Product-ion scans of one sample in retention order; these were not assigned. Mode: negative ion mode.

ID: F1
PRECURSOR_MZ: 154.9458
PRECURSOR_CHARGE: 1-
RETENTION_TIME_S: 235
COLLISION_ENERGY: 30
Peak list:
72.9914 / 0.02
100.0320 / 0.01
154.9458 / 1.00
$$$$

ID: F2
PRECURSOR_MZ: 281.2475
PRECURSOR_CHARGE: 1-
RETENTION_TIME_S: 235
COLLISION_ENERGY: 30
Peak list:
281.2474 / 1.00
$$$$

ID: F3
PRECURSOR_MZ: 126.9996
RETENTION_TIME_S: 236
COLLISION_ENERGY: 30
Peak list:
72.7326 / 0.82
74.1991 / 0.84
78.0432 / 1.00
79.7899 / 0.89
82.6638 / 0.90
$$$$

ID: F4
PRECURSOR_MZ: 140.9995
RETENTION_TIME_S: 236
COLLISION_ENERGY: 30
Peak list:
74.6999 / 0.73
98.9544 / 1.00
$$$$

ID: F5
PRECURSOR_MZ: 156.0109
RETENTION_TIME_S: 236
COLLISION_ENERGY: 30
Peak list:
78.9716 / 0.03
79.9796 / 0.03
92.0489 / 0.49
156.0109 / 1.00
$$$$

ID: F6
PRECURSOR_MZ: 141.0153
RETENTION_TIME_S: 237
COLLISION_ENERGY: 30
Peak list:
75.5452 / 0.76
87.3608 / 0.73
103.5390 / 0.78
141.0176 / 1.00
$$$$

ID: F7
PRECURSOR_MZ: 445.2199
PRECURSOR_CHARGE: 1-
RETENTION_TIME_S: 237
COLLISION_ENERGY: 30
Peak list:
75.4184 / 0.16
313.2549 / 0.32
331.2657 / 1.00
$$$$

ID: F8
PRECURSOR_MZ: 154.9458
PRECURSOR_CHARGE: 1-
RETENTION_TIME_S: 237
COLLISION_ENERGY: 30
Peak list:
72.9915 / 0.03
92.0481 / 0.01
139.9972 / 0.01
154.9458 / 1.00
$$$$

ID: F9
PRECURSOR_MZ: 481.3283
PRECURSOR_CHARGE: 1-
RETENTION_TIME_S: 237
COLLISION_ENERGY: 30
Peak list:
140.0223 / 0.25
145.0348 / 0.28
166.0380 / 0.28
391.2323 / 1.00
$$$$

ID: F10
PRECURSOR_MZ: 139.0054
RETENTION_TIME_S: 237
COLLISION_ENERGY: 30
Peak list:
93.6224 / 0.06
96.9585 / 1.00
123.6242 / 0.06
139.0054 / 0.24
$$$$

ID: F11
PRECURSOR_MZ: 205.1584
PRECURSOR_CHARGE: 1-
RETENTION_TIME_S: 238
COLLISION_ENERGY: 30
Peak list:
111.0352 / 0.01
120.0489 / 0.01
126.1543 / 0.02
203.1102 / 0.02
205.1586 / 1.00
$$$$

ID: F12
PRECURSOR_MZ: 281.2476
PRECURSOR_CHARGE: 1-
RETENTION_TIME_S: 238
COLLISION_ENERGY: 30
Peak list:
148.0705 / 0.01
281.2475 / 1.00
$$$$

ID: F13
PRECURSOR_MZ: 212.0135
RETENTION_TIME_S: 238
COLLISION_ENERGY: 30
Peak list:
92.0489 / 0.29
134.0265 / 0.07
136.0422 / 0.24
140.9999 / 0.33
146.0957 / 0.41
148.1115 / 1.00
156.0110 / 0.26
$$$$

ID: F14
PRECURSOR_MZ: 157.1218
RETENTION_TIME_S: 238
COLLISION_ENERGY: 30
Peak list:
75.0071 / 0.05
93.0523 / 0.09
96.9744 / 0.04
98.9373 / 0.15
113.0951 / 0.05
113.9246 / 0.59
157.1218 / 1.00
$$$$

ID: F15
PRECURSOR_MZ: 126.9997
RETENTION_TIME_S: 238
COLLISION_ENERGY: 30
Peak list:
74.3034 / 0.92
93.3302 / 1.00
$$$$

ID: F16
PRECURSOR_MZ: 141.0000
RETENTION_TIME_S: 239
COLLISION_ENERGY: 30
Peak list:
90.9168 / 0.87
98.9545 / 0.91
124.3674 / 1.00
$$$$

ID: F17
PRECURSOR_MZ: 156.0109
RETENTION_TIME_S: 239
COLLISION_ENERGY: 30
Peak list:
78.9720 / 0.02
79.9795 / 0.03
92.0490 / 0.44
156.0110 / 1.00
$$$$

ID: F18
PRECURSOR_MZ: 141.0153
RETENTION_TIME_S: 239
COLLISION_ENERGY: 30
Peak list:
84.9790 / 0.82
105.8060 / 0.83
116.1835 / 1.00
$$$$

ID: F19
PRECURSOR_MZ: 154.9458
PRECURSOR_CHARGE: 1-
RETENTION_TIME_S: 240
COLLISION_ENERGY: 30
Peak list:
72.9915 / 0.01
73.0280 / 0.01
154.9458 / 1.00
$$$$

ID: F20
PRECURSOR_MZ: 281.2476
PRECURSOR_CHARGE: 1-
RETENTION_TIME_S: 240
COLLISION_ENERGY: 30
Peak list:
281.1698 / 0.01
281.2475 / 1.00
$$$$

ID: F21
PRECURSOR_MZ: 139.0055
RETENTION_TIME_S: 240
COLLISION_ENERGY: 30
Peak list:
88.1119 / 0.04
96.9585 / 1.00
99.2754 / 0.05
139.0056 / 0.32
$$$$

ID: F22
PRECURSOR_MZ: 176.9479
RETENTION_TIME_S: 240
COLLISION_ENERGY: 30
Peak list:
94.9788 / 0.10
156.9415 / 1.00
158.9366 / 0.09
176.9478 / 0.20
$$$$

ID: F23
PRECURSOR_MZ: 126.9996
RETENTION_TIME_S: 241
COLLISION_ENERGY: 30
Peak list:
83.8751 / 0.97
97.8781 / 0.88
101.8558 / 1.00
$$$$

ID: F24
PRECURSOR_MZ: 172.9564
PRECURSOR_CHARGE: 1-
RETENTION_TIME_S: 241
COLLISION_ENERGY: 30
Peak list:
154.9458 / 1.00
172.9564 / 0.22
$$$$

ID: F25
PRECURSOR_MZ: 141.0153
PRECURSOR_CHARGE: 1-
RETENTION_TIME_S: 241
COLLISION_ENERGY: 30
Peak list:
79.9675 / 1.00
121.9063 / 0.92
$$$$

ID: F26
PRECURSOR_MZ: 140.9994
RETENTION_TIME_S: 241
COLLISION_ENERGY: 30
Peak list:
70.5334 / 0.84
94.5430 / 0.88
118.4181 / 1.00
$$$$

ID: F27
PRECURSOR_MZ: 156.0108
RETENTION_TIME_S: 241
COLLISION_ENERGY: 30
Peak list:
78.9718 / 0.01
79.9794 / 0.02
92.0490 / 0.44
156.0109 / 1.00
$$$$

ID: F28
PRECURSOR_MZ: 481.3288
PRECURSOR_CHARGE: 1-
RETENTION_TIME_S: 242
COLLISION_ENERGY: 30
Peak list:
110.8679 / 0.53
219.8295 / 0.59
391.2325 / 1.00
393.7150 / 0.71
440.9887 / 0.61
$$$$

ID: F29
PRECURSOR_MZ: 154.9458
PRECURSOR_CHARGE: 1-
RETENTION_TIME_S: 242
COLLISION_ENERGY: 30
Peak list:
72.9912 / 0.04
86.0300 / 0.01
92.0495 / 0.01
124.8359 / 0.01
154.9458 / 1.00
$$$$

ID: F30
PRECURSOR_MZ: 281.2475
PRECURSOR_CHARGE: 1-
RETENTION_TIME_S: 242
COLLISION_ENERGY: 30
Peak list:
281.2475 / 1.00
281.3393 / 0.01
$$$$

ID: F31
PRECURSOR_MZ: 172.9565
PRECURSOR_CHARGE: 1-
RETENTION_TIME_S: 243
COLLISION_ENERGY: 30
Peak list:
154.9458 / 1.00
172.9564 / 0.21
$$$$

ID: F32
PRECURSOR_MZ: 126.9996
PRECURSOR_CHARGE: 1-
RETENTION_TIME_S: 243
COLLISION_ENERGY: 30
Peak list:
70.6925 / 0.88
73.2597 / 0.80
80.8072 / 0.94
92.7249 / 0.90
114.8829 / 1.00
$$$$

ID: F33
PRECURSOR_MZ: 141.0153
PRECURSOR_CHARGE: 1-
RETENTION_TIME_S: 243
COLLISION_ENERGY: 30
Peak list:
85.3137 / 1.00
112.0221 / 0.98
$$$$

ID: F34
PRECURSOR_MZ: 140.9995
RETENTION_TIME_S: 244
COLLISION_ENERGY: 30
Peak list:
89.2366 / 1.00
$$$$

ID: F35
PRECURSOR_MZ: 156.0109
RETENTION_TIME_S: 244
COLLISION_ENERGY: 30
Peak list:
78.9717 / 0.02
79.9795 / 0.02
92.0490 / 0.45
156.0109 / 1.00
$$$$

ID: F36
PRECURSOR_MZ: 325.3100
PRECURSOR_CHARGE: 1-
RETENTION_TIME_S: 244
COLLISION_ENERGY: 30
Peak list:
256.9016 / 0.01
325.3099 / 1.00
$$$$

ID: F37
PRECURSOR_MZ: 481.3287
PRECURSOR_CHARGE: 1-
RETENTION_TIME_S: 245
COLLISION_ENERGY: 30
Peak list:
159.0111 / 0.48
191.8961 / 0.44
228.0365 / 0.63
391.2344 / 1.00
$$$$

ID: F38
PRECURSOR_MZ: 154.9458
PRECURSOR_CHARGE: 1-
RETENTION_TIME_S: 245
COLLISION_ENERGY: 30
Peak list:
72.9915 / 0.02
101.1072 / 0.01
154.9458 / 1.00
$$$$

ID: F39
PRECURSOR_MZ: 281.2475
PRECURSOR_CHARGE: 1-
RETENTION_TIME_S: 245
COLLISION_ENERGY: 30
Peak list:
145.1677 / 0.01
281.2476 / 1.00
$$$$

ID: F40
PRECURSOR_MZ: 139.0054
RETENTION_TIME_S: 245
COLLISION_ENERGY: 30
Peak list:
83.8180 / 0.04
96.9585 / 1.00
100.3165 / 0.03
100.6494 / 0.04
106.8075 / 0.03
110.9209 / 0.04
139.0054 / 0.34
$$$$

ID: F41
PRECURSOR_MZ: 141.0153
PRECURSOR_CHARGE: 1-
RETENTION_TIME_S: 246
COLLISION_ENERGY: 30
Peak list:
70.6812 / 1.00
73.2481 / 0.70
92.2929 / 0.81
111.0555 / 0.89
134.5913 / 0.82
$$$$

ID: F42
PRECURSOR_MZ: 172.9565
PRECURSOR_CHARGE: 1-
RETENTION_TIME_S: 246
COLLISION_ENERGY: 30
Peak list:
76.9684 / 0.02
154.9458 / 1.00
172.9564 / 0.20
$$$$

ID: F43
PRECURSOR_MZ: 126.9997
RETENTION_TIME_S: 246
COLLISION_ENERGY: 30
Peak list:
119.6289 / 1.00
124.4173 / 0.93
$$$$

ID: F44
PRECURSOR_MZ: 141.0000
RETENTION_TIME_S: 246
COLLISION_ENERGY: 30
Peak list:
90.6473 / 0.74
104.5126 / 1.00
124.6110 / 0.84
125.4774 / 0.81
134.9118 / 0.96
$$$$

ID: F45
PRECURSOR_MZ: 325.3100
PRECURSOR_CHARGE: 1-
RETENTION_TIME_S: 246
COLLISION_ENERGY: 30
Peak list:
81.3252 / 0.01
325.3099 / 1.00
$$$$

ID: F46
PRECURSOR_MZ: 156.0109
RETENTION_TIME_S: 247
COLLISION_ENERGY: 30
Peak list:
78.9719 / 0.03
79.9794 / 0.03
92.0489 / 0.46
156.0109 / 1.00
$$$$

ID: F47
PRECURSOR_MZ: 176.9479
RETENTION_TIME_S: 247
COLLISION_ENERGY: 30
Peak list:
94.9791 / 0.08
156.9415 / 1.00
158.9383 / 0.07
176.9482 / 0.18
$$$$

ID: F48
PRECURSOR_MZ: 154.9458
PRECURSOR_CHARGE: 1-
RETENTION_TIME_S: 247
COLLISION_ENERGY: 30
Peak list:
72.9914 / 0.03
78.1078 / 0.01
92.0490 / 0.01
154.9458 / 1.00
$$$$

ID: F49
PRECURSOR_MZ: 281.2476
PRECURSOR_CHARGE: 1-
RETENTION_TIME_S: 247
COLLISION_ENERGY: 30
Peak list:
199.3817 / 0.02
281.2474 / 1.00
$$$$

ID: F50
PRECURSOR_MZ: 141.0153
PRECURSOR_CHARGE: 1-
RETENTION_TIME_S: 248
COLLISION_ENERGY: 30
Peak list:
79.0622 / 0.75
81.0735 / 0.77
86.9868 / 0.85
88.9784 / 0.88
94.9351 / 0.83
108.0772 / 1.00
117.1403 / 0.81
122.9865 / 1.00
124.0636 / 0.83
128.1152 / 0.98
$$$$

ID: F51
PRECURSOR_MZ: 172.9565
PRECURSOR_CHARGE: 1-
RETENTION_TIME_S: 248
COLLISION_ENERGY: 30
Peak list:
154.9458 / 1.00
172.9564 / 0.20
$$$$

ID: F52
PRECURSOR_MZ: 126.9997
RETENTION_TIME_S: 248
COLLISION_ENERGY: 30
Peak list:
75.3718 / 1.00
78.3580 / 0.94
87.6379 / 0.91
90.2540 / 0.95
124.5787 / 0.98
$$$$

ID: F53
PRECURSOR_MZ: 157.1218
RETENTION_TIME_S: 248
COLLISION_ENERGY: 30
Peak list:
75.0073 / 0.05
93.0524 / 0.13
96.9746 / 0.06
98.9377 / 0.14
107.0711 / 0.02
113.0954 / 0.03
113.9246 / 0.49
157.1218 / 1.00
$$$$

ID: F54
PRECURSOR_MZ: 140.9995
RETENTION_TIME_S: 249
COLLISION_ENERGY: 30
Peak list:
74.1500 / 0.99
93.1579 / 0.87
103.2523 / 1.00
$$$$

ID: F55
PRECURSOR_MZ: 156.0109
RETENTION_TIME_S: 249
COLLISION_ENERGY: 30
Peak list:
78.9719 / 0.02
79.9796 / 0.04
92.0490 / 0.45
156.0109 / 1.00
$$$$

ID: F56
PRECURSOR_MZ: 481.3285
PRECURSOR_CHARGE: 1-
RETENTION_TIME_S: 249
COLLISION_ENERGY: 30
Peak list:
75.6150 / 0.56
117.4348 / 0.70
145.5267 / 0.59
201.2640 / 1.00
285.6889 / 0.67
391.2338 / 0.79
$$$$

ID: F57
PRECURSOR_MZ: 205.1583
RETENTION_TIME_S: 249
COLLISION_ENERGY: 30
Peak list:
106.9798 / 0.02
129.4414 / 0.02
134.7411 / 0.02
138.3714 / 0.02
153.5783 / 0.02
191.4870 / 0.02
205.1585 / 1.00
$$$$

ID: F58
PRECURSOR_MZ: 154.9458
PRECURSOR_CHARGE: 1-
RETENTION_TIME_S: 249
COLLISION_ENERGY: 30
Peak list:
72.9913 / 0.03
134.8423 / 0.01
145.9149 / 0.01
154.9457 / 1.00
$$$$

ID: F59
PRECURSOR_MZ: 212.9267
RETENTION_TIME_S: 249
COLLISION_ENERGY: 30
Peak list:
92.0491 / 0.14
93.0523 / 0.19
136.0422 / 0.16
140.9995 / 0.17
142.0033 / 0.21
147.0995 / 0.48
148.1116 / 0.08
149.1151 / 1.00
156.0108 / 0.10
157.0145 / 0.12
$$$$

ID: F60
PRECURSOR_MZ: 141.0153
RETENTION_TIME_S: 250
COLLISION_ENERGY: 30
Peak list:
78.0997 / 0.77
84.5541 / 0.82
125.7039 / 1.00
$$$$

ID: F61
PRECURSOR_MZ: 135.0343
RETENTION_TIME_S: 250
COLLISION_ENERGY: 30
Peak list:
87.0951 / 0.77
105.4870 / 0.92
106.5548 / 1.00
122.1881 / 0.99
124.2044 / 0.85
$$$$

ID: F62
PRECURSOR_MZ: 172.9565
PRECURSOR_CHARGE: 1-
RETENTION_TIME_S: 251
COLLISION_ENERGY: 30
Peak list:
154.9458 / 1.00
172.9564 / 0.19
$$$$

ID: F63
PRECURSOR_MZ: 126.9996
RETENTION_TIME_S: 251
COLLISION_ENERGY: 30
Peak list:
70.5144 / 0.96
99.5985 / 1.00
$$$$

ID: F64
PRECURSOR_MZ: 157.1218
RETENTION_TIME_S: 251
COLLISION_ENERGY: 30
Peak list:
75.0072 / 0.10
93.0523 / 0.12
93.0593 / 0.02
96.9751 / 0.04
98.9375 / 0.11
113.9245 / 0.62
157.1219 / 1.00
$$$$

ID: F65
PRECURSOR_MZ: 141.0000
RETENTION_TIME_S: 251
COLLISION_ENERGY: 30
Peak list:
139.3285 / 1.00
$$$$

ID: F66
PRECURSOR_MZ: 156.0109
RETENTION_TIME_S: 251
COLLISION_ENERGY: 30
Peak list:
78.9718 / 0.02
79.9794 / 0.02
92.0490 / 0.47
156.0109 / 1.00
$$$$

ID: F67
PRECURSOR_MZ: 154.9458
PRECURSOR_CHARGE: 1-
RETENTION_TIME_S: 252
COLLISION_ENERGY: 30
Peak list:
72.9914 / 0.02
79.0638 / 0.01
144.0247 / 0.01
154.9458 / 1.00
$$$$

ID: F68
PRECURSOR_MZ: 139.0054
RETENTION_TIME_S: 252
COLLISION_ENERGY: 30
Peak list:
75.8748 / 0.05
96.9585 / 1.00
114.3703 / 0.05
123.3702 / 0.05
139.0055 / 0.24
$$$$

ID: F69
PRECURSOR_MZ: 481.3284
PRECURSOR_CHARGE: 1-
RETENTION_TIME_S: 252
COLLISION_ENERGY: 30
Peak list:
73.8086 / 0.70
124.4690 / 0.83
163.5255 / 0.73
203.0965 / 0.86
203.1147 / 0.77
391.2328 / 1.00
$$$$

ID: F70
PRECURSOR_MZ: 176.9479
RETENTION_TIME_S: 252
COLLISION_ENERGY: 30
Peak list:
94.9790 / 0.09
156.9415 / 1.00
158.9381 / 0.08
176.9484 / 0.17
$$$$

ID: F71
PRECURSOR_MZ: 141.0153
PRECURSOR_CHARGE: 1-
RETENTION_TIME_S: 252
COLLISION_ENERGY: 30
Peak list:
73.7277 / 0.86
95.6948 / 1.00
125.7041 / 0.83
$$$$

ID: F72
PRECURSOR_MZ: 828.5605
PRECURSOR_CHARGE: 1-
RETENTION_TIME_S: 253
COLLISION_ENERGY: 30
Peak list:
78.9578 / 0.17
152.9945 / 0.19
203.1011 / 0.06
223.0002 / 0.16
241.0107 / 0.40
241.2162 / 0.57
288.2914 / 0.77
377.2071 / 0.07
539.2612 / 0.14
828.5630 / 1.00
$$$$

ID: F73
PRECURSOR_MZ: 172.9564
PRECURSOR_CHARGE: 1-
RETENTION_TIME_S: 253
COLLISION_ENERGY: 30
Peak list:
154.9457 / 1.00
172.9564 / 0.19
$$$$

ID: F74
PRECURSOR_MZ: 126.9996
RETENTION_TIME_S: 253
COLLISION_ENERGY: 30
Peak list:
84.3390 / 1.00
$$$$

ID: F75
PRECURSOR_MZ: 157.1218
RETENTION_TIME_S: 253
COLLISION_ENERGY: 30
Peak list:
75.0073 / 0.12
77.0273 / 0.03
93.0523 / 0.05
96.9750 / 0.03
98.9377 / 0.12
113.9247 / 0.66
157.1218 / 1.00
$$$$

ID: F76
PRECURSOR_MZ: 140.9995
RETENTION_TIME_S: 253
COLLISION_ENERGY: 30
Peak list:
78.5482 / 1.00
83.1826 / 0.77
$$$$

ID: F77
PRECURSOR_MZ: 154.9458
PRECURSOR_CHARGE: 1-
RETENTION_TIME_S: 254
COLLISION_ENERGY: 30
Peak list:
72.9914 / 0.02
111.0790 / 0.01
148.1766 / 0.01
154.9458 / 1.00
$$$$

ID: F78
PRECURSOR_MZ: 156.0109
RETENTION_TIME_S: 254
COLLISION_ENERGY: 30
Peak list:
70.9359 / 0.01
78.9718 / 0.02
79.9795 / 0.02
92.0490 / 0.41
156.0109 / 1.00
$$$$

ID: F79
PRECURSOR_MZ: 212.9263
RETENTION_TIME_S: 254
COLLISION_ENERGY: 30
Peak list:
92.0491 / 0.14
93.0522 / 0.21
136.0419 / 0.13
137.0453 / 0.08
141.0000 / 0.12
142.0034 / 0.18
147.0994 / 0.45
149.1151 / 1.00
156.0108 / 0.08
157.0141 / 0.14
$$$$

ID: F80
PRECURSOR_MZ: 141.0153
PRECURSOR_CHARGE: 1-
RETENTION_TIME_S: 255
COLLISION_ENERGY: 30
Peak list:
75.6332 / 0.94
81.7677 / 1.00
107.8858 / 0.98
118.0408 / 0.93
$$$$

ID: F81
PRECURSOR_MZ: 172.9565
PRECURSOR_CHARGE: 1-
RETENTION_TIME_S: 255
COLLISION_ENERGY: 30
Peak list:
76.9685 / 0.02
154.9458 / 1.00
172.9564 / 0.22
$$$$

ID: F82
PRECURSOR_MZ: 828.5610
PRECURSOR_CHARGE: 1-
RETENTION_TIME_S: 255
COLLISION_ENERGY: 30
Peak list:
78.9575 / 0.10
203.1039 / 0.08
241.0112 / 0.44
241.2155 / 0.59
288.2909 / 0.60
377.2110 / 0.09
539.2642 / 0.11
593.5674 / 0.09
750.6729 / 0.10
828.5668 / 1.00
$$$$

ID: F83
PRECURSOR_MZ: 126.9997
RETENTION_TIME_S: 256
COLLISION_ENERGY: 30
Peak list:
102.8588 / 0.87
109.4023 / 0.95
117.1172 / 1.00
$$$$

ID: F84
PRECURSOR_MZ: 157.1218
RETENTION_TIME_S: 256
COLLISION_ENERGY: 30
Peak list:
75.0069 / 0.03
91.0285 / 0.03
93.0523 / 0.10
96.9746 / 0.03
98.9375 / 0.13
113.0957 / 0.03
113.9246 / 0.67
157.1218 / 1.00
$$$$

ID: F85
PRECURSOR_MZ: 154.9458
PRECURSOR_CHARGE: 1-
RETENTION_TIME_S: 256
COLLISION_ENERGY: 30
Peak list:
72.9913 / 0.03
81.0351 / 0.01
154.9458 / 1.00
$$$$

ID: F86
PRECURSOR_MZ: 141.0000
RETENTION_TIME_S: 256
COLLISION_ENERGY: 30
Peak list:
70.2948 / 0.92
95.1272 / 1.00
$$$$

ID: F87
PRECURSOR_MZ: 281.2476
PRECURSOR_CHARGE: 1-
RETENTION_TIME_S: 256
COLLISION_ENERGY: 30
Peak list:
281.2476 / 1.00
$$$$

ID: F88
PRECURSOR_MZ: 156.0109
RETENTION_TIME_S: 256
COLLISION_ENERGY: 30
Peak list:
78.9717 / 0.04
79.9792 / 0.03
92.0490 / 0.46
156.0109 / 1.00
$$$$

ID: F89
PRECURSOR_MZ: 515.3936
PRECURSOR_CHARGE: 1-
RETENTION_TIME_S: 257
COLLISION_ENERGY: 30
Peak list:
197.1466 / 1.00
250.2064 / 0.16
304.2074 / 0.22
372.7043 / 0.17
$$$$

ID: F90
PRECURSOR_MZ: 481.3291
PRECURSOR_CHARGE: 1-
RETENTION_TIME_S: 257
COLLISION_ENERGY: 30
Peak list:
72.9431 / 0.60
120.4378 / 0.59
199.3737 / 0.71
199.3912 / 1.00
209.7137 / 0.59
210.7225 / 0.52
391.2266 / 0.92
$$$$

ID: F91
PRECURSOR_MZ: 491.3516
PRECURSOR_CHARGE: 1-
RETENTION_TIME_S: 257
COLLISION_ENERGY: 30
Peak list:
87.8671 / 0.68
177.1796 / 0.67
203.1131 / 1.00
409.2411 / 1.00
$$$$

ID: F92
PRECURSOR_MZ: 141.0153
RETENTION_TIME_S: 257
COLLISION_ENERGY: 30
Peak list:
90.4211 / 0.88
122.6264 / 1.00
141.0189 / 0.99
$$$$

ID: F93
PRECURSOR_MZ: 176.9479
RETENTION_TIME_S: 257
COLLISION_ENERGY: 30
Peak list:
94.9792 / 0.05
156.9415 / 1.00
158.9373 / 0.08
176.9482 / 0.17
$$$$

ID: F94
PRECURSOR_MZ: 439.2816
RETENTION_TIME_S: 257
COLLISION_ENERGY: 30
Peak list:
80.5512 / 0.77
86.5805 / 0.71
95.2221 / 0.72
203.1117 / 1.00
204.2793 / 0.85
207.8935 / 0.73
246.6915 / 0.74
400.6674 / 0.70
$$$$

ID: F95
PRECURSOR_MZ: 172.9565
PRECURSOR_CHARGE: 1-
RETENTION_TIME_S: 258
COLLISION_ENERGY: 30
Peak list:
154.9458 / 1.00
172.9564 / 0.19
$$$$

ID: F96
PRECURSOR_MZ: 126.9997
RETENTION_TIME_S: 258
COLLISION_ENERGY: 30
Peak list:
72.1237 / 0.96
73.0607 / 0.92
85.0962 / 1.00
$$$$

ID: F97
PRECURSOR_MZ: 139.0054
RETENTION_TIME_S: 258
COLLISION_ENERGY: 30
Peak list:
73.3534 / 0.03
80.8944 / 0.03
96.9586 / 1.00
139.0060 / 0.24
$$$$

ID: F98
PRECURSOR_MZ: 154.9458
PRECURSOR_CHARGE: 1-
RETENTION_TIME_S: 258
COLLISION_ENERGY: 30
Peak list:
110.6763 / 0.01
117.9699 / 0.01
154.9458 / 1.00
$$$$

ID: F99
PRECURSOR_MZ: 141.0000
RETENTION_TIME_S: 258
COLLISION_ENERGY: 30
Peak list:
75.3901 / 0.79
95.1103 / 0.79
117.3075 / 1.00
$$$$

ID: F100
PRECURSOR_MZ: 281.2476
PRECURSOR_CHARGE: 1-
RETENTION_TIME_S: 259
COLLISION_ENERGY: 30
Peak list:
203.9151 / 0.01
281.2476 / 1.00
$$$$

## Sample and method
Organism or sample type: Homo sapiens
Instrument: Thermo Q Exactive Plus Orbitrap
Sample: time: time point 9; material: jejunum lumen supernatant; method: CSH, negative mode; factor: Time point 9
Dataset: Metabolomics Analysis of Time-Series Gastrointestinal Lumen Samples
